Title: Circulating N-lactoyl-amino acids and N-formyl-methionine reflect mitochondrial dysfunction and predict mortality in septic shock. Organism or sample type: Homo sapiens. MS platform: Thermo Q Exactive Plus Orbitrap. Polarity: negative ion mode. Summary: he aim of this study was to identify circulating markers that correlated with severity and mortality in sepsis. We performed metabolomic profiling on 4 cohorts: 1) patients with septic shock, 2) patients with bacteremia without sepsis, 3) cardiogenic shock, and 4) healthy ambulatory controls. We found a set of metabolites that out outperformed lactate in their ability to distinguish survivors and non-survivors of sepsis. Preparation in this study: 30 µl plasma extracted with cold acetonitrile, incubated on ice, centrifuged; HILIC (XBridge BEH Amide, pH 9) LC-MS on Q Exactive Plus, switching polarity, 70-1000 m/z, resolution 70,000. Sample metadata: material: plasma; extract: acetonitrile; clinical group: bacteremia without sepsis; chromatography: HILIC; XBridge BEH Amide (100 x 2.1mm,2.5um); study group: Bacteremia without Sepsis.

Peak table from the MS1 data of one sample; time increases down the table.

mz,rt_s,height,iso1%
205.119,273,3.8e4,-
336.011,273,3.5e4,-
319.077,274,7.0e5,14
258.075,274,6.2e5,-
188.036,274,5.2e5,-
146.046,274,3.6e5,-
100.041,274,3.5e5,-
279.089,274,3.0e5,-
260.072,274,2.2e5,-
199.059,274,2.2e5,-
120.996,274,2.0e5,-
225.008,274,1.9e5,-
233.021,274,1.8e5,-
339.110,274,1.5e5,-
156.053,274,1.5e5,-
322.009,274,1.3e5,-
233.057,274,1.2e5,-
278.093,274,6.3e4,-
363.124,274,6.0e4,-
334.045,274,4.3e4,-
207.077,274,4.2e4,-
102.020,275,7.2e5,-
222.098,275,4.6e5,-
371.149,275,4.3e5,22
82.030,275,3.6e5,-
365.120,275,3.1e5,-
324.094,275,2.5e5,-
340.125,275,2.2e5,-
362.084,275,1.4e5,-
299.098,275,1.3e5,-
307.084,275,1.0e5,-
372.097,275,8.2e4,-
223.009,275,8.1e4,-
316.035,275,6.3e4,-
141.011,275,4.6e4,-
301.060,275,4.3e4,-
338.114,275,4.0e4,-
159.030,275,3.3e4,-
129.019,276,4.0e5,-
147.030,276,3.8e5,12
